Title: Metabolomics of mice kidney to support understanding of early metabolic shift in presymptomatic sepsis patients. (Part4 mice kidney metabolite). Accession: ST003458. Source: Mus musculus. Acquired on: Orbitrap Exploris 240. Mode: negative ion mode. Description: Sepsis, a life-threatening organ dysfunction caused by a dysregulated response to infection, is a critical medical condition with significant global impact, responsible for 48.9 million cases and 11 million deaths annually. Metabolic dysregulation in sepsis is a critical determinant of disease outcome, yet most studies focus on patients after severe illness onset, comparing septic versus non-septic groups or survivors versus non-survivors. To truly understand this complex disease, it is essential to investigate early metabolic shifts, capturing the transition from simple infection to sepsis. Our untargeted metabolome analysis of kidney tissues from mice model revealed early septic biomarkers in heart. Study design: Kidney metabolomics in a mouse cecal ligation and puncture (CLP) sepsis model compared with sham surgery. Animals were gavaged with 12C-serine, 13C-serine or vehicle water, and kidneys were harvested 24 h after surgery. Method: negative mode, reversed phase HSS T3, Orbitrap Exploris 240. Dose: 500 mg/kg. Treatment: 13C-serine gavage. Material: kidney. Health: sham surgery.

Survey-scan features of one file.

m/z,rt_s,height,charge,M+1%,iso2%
256.894,159,1.1e5,-,-,-
210.958,159,7.4e4,-,-,-
311.883,159,6.7e4,-,-,-
256.963,159,6.2e4,-,-,-
260.934,159,5.6e4,-,-,-
270.911,159,4.0e4,-,-,-
243.062,159,4.4e4,-,-,-
100.934,161,2.7e5,-,-,-
116.929,162,2.6e5,-,-,-
258.182,164,3.1e5,1,14,-
238.875,165,1.4e5,-,-,-
265.890,165,1.1e5,-,-,-
171.879,165,5.4e4,-,-,-
295.882,165,4.2e4,-,-,-
195.907,165,3.8e4,-,-,-
100.934,166,3.1e5,-,-,-
242.887,166,6.3e4,-,-,-
498.785,167,5.9e4,-,-,-
267.146,167,5.0e4,-,-,-
291.920,172,2.3e5,1,8,-
310.932,172,1.9e5,1,11,40
365.942,172,1.3e5,1,11,32
323.903,172,1.3e5,1,9,87
285.931,172,1.2e5,-,-,-
295.960,172,7.2e4,-,-,-
375.971,172,6.4e4,1,12,-
320.961,172,6.2e4,-,-,-
253.965,172,4.9e4,-,-,-
327.897,172,4.0e4,-,-,-
279.030,172,3.8e4,-,-,-
314.945,172,3.8e4,-,-,-
305.988,172,5.0e4,-,-,-
116.929,173,2.7e5,-,-,-
102.934,174,7.7e4,-,-,-
102.934,176,8.5e4,-,-,-
116.929,180,2.7e5,-,-,-
248.904,180,1.0e5,-,-,-
143.884,181,9.6e4,-,-,-
352.853,181,8.4e4,-,-,-
85.947,181,8.1e4,-,-,-
119.908,181,7.8e4,-,-,-
210.879,181,6.8e4,-,-,-
285.853,181,5.6e4,-,-,-
159.860,181,4.0e4,-,-,-
115.921,181,3.7e4,-,-,-
216.870,181,4.0e4,-,-,-
102.934,182,9.5e4,-,-,-
263.866,182,3.9e4,-,-,-
151.897,182,3.7e4,-,-,-
104.929,183,3.7e4,-,-,-
245.114,183,1.8e5,1,9,-
187.109,186,2.3e5,1,9,-
463.793,186,4.8e4,-,-,-
332.031,186,3.7e4,-,-,-
205.936,186,4.8e4,-,-,-
123.902,187,1.7e5,-,-,-
125.899,187,6.2e4,-,-,-
611.718,189,3.6e4,-,-,-
267.887,190,3.8e4,-,-,-
317.937,191,5.6e4,-,-,-
248.950,191,5.4e4,-,-,-
101.934,191,4.2e4,-,-,-
144.923,192,1.5e5,1,12,-
126.874,192,5.2e4,-,-,-
163.941,193,2.2e5,-,-,-
656.715,193,1.3e5,-,-,-
494.790,193,6.4e4,-,-,-
145.941,193,5.6e4,-,-,-
496.790,193,5.2e4,-,-,-
466.792,193,4.1e4,-,-,-
455.787,193,3.7e4,-,-,-
469.781,193,3.7e4,-,-,-
102.934,196,8.2e4,-,-,-
116.929,202,2.8e5,-,-,-
242.887,202,6.9e4,-,-,-
240.872,202,5.6e4,-,-,-
102.934,205,8.5e4,-,-,-
465.787,207,1.1e5,-,-,-
145.941,208,4.9e4,-,-,-
192.929,208,4.6e4,-,-,-
244.130,210,5.5e4,-,-,-
179.936,211,1.5e5,-,-,-
293.885,211,1.2e5,-,-,-
136.902,211,4.8e4,-,-,-
116.929,212,2.7e5,-,-,-
153.913,212,1.7e5,-,-,-
102.934,212,7.8e4,-,-,-
155.910,212,5.8e4,-,-,-
203.104,213,3.8e4,-,-,-
173.093,214,1.3e5,-,-,-
150.877,215,3.7e4,-,-,-
102.934,215,7.4e4,-,-,-
453.786,216,6.1e4,-,-,-
157.863,219,5.9e4,-,-,-
116.929,220,3.0e5,-,-,-
163.897,220,4.1e4,-,-,-
173.926,221,1.6e5,-,-,-
133.907,221,1.2e5,-,-,-
309.856,221,5.3e4,-,-,-
500.784,221,4.8e4,1,17,41
227.901,221,4.4e4,-,-,-
134.895,221,4.4e4,-,-,-
130.936,221,3.9e4,-,-,-
252.916,222,8.1e4,-,-,-
134.047,222,7.3e4,-,-,-
307.856,224,1.4e5,-,-,-
102.934,224,8.0e4,-,-,-
338.859,224,5.9e4,-,-,-
116.929,227,2.8e5,-,-,-
165.005,227,2.6e5,1,6,-
226.901,227,7.6e4,-,-,-
117.929,227,4.1e4,-,-,-
244.130,227,1.6e5,1,15,-
303.913,227,9.9e4,-,-,-
102.934,227,8.7e4,-,-,-
247.962,227,6.8e4,-,-,-
227.905,227,4.9e4,-,-,-
237.931,227,4.8e4,-,-,-
117.936,227,4.5e4,-,-,-
342.997,230,1.7e5,-,-,-
264.981,230,1.6e5,-,-,-
360.099,230,1.5e5,1,18,-
276.018,230,1.3e5,-,-,-
254.952,230,7.9e4,-,-,-
433.948,230,7.7e4,1,24,-
231.020,230,7.5e4,-,-,-
389.003,230,7.4e4,-,-,-
474.092,230,5.5e4,-,-,-
266.978,230,4.9e4,-,-,-
406.105,230,4.4e4,-,-,-
220.991,230,4.3e4,-,-,-
428.086,230,4.3e4,-,-,-
392.945,230,4.1e4,-,-,-
287.987,230,4.0e4,-,-,-
256.948,230,4.0e4,-,-,-
290.929,230,3.8e4,-,-,-
284.026,230,3.8e4,-,-,-
134.865,231,2.4e5,-,-,-
136.863,231,9.9e4,-,-,-
596.882,231,8.0e4,1,23,-
332.968,231,5.0e4,-,-,-
321.015,231,4.9e4,-,-,-
265.989,231,4.7e4,-,-,-
145.941,231,4.5e4,-,-,-
339.838,231,4.2e4,-,-,-
292.926,231,3.9e4,-,-,-
346.055,232,4.5e4,-,-,-
169.907,233,7.7e4,-,-,-
511.792,234,1.3e5,-,-,-
102.934,234,7.9e4,-,-,-
141.913,236,6.2e4,-,-,-
216.871,236,4.0e4,-,-,-
119.908,237,5.9e4,-,-,-
116.929,239,2.6e5,-,-,-
223.902,239,1.4e5,-,-,-
275.919,239,1.1e5,-,-,-
220.909,239,7.0e4,-,-,-
353.060,241,2.6e5,1,17,-
348.859,241,2.0e5,-,-,-
399.065,241,1.6e5,1,13,-
343.031,241,1.1e5,1,32,26
300.992,241,7.9e4,-,-,-
302.063,241,7.3e4,-,-,-
403.008,241,5.7e4,-,-,-
444.011,242,2.3e5,1,26,5
331.078,242,2.2e5,-,-,-
265.015,242,1.5e5,-,-,-
448.212,242,1.4e5,1,23,-
231.054,242,1.3e5,-,-,-
277.041,242,1.2e5,-,-,-
606.944,242,1.1e5,1,30,14
267.012,242,1.0e5,-,-,-
298.050,242,9.3e4,-,-,-
274.859,242,8.6e4,-,-,-
372.192,242,6.5e4,-,-,-
302.989,242,6.2e4,-,-,-
484.189,242,5.5e4,-,-,-
416.201,242,4.6e4,-,-,-
398.006,242,4.4e4,-,-,-
393.202,242,4.0e4,-,-,-
383.232,242,3.8e4,-,-,-
425.224,242,2.5e5,-,-,-
521.382,242,2.0e5,1,27,-
276.052,242,1.9e5,-,-,-
336.235,242,1.9e5,1,14,-
370.196,242,1.5e5,-,-,-
294.088,242,1.3e5,1,12,-
283.077,242,1.1e5,-,-,-
493.211,242,9.4e4,-,-,-
187.109,242,9.4e4,-,-,-
378.229,242,9.1e4,-,-,-
520.375,242,8.6e4,-,-,-
475.377,242,7.1e4,-,-,-
278.049,242,6.4e4,-,-,-
702.096,242,5.6e4,1,39,-
266.023,242,5.4e4,-,-,-
335.229,242,5.4e4,-,-,-
424.235,242,5.0e4,-,-,-
233.051,242,4.6e4,-,-,-
326.206,242,4.3e4,-,-,-
